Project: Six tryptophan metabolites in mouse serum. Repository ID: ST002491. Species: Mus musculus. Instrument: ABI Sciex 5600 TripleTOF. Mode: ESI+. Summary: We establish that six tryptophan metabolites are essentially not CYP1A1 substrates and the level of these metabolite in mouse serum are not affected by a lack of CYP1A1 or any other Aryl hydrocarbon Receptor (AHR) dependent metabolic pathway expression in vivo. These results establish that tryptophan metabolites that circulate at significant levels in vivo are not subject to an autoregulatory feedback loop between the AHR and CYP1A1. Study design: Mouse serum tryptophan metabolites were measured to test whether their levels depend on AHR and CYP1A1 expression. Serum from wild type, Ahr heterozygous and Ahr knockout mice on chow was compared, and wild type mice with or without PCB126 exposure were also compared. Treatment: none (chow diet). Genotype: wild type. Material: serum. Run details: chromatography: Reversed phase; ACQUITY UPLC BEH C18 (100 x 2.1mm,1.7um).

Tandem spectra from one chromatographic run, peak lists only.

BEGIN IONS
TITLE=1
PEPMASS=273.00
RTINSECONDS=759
55.0521 20
81.0687 24
91.0522 34
95.0829 39
121.1040 39
123.0801 40
128.0600 10
143.0828 11
144.0934 21
145.1059 86
147.1150 22
204.9718 19
211.0727 39
213.1687 52
243.0273 42
245.1234 28
255.2154 100
END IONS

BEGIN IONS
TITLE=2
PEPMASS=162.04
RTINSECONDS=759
70.0651 12
73.0276 100
116.0679 55
131.0668 9
144.0696 11
END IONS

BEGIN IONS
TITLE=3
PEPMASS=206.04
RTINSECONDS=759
206.0995 100
206.1542 62
END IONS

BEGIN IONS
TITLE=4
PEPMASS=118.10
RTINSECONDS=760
55.9338 11
58.0643 100
59.0731 34
59.9283 7
61.9284 7
71.9288 19
72.9364 45
76.9306 23
89.9368 15
END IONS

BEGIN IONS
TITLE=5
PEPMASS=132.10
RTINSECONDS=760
62.9283 100
63.9265 11
72.9363 34
86.0919 4
90.9024 14
102.9522 14
103.9507 43
END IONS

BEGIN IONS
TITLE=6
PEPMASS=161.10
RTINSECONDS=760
55.9337 9
77.0366 5
89.0300 11
91.0504 30
103.0517 12
105.0661 12
118.0591 50
119.0872 9
131.0458 13
133.0641 100
133.0983 27
145.0707 56
146.0860 14
161.1013 66
END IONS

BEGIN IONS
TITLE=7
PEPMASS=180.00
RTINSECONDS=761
77.0409 61
92.0581 100
END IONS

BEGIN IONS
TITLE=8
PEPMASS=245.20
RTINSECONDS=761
81.0719 36
93.0714 43
95.0803 19
105.0669 10
115.9644 11
119.0937 11
122.9720 44
128.0552 34
131.0830 23
145.0956 12
155.0853 92
156.9820 19
171.1201 13
175.8545 52
185.1278 40
203.8673 42
209.1707 100
216.1030 58
227.1098 15
227.1820 45
END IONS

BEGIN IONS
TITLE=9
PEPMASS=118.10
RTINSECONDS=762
55.9343 11
56.9428 3
57.9302 3
58.0648 100
59.0752 21
59.9297 20
61.9301 3
71.9282 8
71.9367 3
72.9362 34
76.9326 18
89.9383 10
END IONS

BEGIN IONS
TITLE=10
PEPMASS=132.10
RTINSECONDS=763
55.9345 14
61.9274 14
62.9279 100
72.9332 8
72.9386 11
73.9363 31
86.0953 17
102.9509 5
103.9512 14
103.9592 14
END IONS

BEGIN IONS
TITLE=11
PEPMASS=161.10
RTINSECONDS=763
59.9288 8
77.0356 26
89.0435 18
91.0545 21
118.0372 16
119.0870 27
131.0501 6
133.0666 53
143.0821 29
146.0803 38
161.1015 100
END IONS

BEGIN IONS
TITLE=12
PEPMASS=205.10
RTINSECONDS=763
59.9271 23
81.0688 26
93.0741 57
119.0824 21
121.0265 54
121.1096 32
127.0526 33
135.0775 57
141.0673 35
143.0703 23
145.0981 100
161.0983 25
187.1081 53
187.1475 27
END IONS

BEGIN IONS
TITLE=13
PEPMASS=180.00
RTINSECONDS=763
52.9409 100
134.0950 80
END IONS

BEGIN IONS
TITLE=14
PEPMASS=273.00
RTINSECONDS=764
55.0560 12
81.0688 14
91.0513 5
91.0587 15
93.0761 10
109.1000 33
119.0839 23
122.1136 6
127.1099 18
151.1521 32
199.0673 7
231.1387 32
231.8582 16
255.1627 100
255.1785 17
255.1920 17
END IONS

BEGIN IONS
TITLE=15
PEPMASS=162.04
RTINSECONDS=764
57.9337 12
58.9441 3
70.0640 8
70.0686 2
73.0278 100
98.9626 6
99.9675 8
103.0341 6
116.0688 44
126.9652 6
131.0632 2
134.0665 22
END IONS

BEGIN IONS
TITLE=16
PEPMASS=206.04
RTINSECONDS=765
124.9691 100
END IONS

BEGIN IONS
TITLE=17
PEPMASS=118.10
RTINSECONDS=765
55.0538 4
58.0650 100
59.0728 34
59.9296 9
61.9279 6
71.9300 13
72.9363 24
76.9317 17
89.9405 5
END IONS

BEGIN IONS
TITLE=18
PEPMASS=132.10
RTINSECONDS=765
62.9286 100
71.9314 6
72.9360 41
73.9349 6
89.9373 10
103.9542 11
END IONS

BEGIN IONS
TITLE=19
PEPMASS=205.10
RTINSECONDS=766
57.9335 16
59.9289 11
65.0381 11
67.0524 29
79.0548 47
93.0710 100
95.0841 7
98.9813 7
105.0766 29
107.0726 15
107.0825 51
115.0537 57
116.0597 15
119.0871 15
123.0780 8
129.0678 16
135.0719 8
145.1053 17
149.0254 99
161.1343 36
172.9822 37
187.1453 58
END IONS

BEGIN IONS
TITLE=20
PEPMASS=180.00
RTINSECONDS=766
73.0292 30
91.0572 100
END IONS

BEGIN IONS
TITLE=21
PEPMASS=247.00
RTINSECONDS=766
79.0526 8
81.0709 8
105.0701 15
117.0729 15
119.0831 31
124.0964 5
125.0946 26
131.0769 22
131.0922 16
133.0989 33
135.1195 5
145.0980 51
147.1135 23
159.1147 33
163.1176 6
165.0949 12
171.1104 12
187.1089 26
205.1152 7
211.1377 34
218.8762 35
219.1718 21
229.0779 21
229.1431 100
230.9414 14
END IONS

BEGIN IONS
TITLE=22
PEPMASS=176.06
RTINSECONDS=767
149.1046 100
END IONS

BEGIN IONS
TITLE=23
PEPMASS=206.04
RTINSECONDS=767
73.0287 45
77.0413 46
91.0516 100
112.9881 84
137.9714 92
146.1052 63
END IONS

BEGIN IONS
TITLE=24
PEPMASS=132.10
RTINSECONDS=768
61.9289 20
62.9292 100
72.9306 5
72.9361 18
73.9396 26
90.9042 16
90.9384 5
102.9547 6
103.9545 22
END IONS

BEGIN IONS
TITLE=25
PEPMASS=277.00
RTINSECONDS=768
57.0726 14
67.0537 22
69.0720 11
91.0549 10
93.0747 13
95.0855 20
105.0629 13
121.0993 16
123.0429 22
131.0862 15
133.1017 14
135.1161 23
143.0820 9
144.0904 10
145.0992 10
147.1114 10
156.0876 10
157.1030 9
161.1371 18
165.0578 13
175.1163 27
177.9294 11
179.9446 21
187.1438 14
195.1101 9
196.9411 20
199.1471 20
207.1011 72
213.1617 31
221.0748 14
223.1530 15
249.1479 100
259.1688 27
259.1802 10
261.0863 23
268.1111 10
END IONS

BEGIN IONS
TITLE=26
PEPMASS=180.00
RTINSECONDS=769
134.1082 100
END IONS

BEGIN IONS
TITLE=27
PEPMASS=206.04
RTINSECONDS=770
92.0535 43
123.0849 100
150.0219 28
160.0903 29
162.1364 86
188.1499 31
END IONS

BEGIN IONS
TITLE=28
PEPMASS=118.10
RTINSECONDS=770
55.9337 11
56.9417 2
57.9350 4
58.0655 100
59.0729 26
59.9279 6
61.9244 7
71.9287 8
72.9399 20
76.9331 12
89.9400 17
END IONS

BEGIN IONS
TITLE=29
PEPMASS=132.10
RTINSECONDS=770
61.9257 23
62.9289 100
71.9284 10
72.9356 39
73.9360 20
90.9038 21
102.9513 25
103.9617 9
END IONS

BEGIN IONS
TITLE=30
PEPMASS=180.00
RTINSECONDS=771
180.0736 60
180.0878 40
180.1788 100
END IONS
